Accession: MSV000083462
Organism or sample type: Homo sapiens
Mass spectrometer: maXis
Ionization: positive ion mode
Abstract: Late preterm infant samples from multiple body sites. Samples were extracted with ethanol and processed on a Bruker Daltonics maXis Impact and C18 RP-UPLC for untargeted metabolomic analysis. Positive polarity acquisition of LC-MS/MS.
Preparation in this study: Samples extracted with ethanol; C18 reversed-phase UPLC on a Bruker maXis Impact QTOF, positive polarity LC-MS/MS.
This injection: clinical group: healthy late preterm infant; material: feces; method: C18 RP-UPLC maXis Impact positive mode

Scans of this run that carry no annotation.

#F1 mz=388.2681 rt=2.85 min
mass = [86.100, 89.063, 100.025, 114.095, 128.111, 133.090, 146.033, 177.120, 219.167, 371.238]
height = [0.095, 1.000, 0.101, 0.155, 0.129, 0.674, 0.185, 0.191, 0.175, 0.102]

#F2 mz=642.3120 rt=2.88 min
mass = [164.112, 196.140, 230.147, 318.193, 396.207, 397.211, 426.218, 444.230, 462.241, 606.290]
height = [0.174, 0.220, 0.215, 0.188, 1.000, 0.265, 0.321, 0.306, 0.205, 0.153]

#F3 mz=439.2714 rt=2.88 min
mass = [152.076, 153.079, 154.091, 237.168, 238.171, 255.142, 265.164, 266.167, 368.232, 439.273]
height = [1.000, 0.110, 0.072, 0.415, 0.051, 0.045, 0.488, 0.076, 0.050, 0.248]

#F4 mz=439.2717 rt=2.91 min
mass = [86.100, 116.076, 152.076, 153.079, 213.131, 237.168, 255.143, 265.165, 266.167, 439.272]
height = [0.052, 0.063, 1.000, 0.112, 0.054, 0.381, 0.051, 0.450, 0.087, 0.216]

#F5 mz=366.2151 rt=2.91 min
mass = [86.100, 116.075, 120.085, 125.111, 166.092, 167.095, 173.134, 201.130, 207.120, 253.128]
height = [0.574, 0.069, 0.567, 0.078, 1.000, 0.091, 0.218, 0.122, 0.233, 0.502]

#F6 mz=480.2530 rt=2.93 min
mass = [164.113, 188.077, 196.141, 212.136, 230.147, 396.208, 397.211, 444.231, 477.250, 478.253]
height = [0.145, 0.135, 0.084, 0.139, 0.571, 0.290, 0.081, 0.181, 1.000, 0.338]

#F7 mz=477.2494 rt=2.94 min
mass = [164.113, 188.078, 196.141, 205.105, 212.136, 230.147, 396.207, 426.219, 444.230, 477.249]
height = [0.065, 0.052, 0.037, 0.030, 0.058, 0.248, 0.143, 0.033, 0.077, 1.000]

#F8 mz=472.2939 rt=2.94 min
mass = [87.048, 89.064, 99.047, 111.048, 131.075, 133.091, 151.102, 155.076, 177.119, 455.267]
height = [0.682, 0.853, 0.488, 0.844, 0.317, 0.907, 0.284, 0.845, 0.324, 1.000]

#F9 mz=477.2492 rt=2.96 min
mass = [164.113, 188.077, 194.124, 205.104, 212.136, 230.148, 396.208, 426.220, 444.231, 477.250]
height = [0.119, 0.088, 0.045, 0.044, 0.106, 0.385, 0.230, 0.048, 0.103, 1.000]

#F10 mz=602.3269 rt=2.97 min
mass = [116.075, 213.131, 217.126, 218.130, 227.112, 245.122, 273.118, 274.121, 357.195, 386.207]
height = [0.065, 0.076, 1.000, 0.097, 0.073, 0.375, 0.630, 0.099, 0.099, 0.073]

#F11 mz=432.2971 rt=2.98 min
mass = [87.048, 89.063, 90.067, 107.074, 133.091, 134.094, 177.119, 221.147, 371.244, 415.271]
height = [0.043, 0.838, 0.042, 0.031, 1.000, 0.054, 0.347, 0.054, 0.035, 0.148]

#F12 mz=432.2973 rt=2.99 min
mass = [87.048, 89.064, 90.067, 133.091, 134.094, 175.104, 177.119, 221.147, 371.242, 415.270]
height = [0.054, 1.000, 0.062, 0.984, 0.062, 0.029, 0.307, 0.045, 0.035, 0.150]
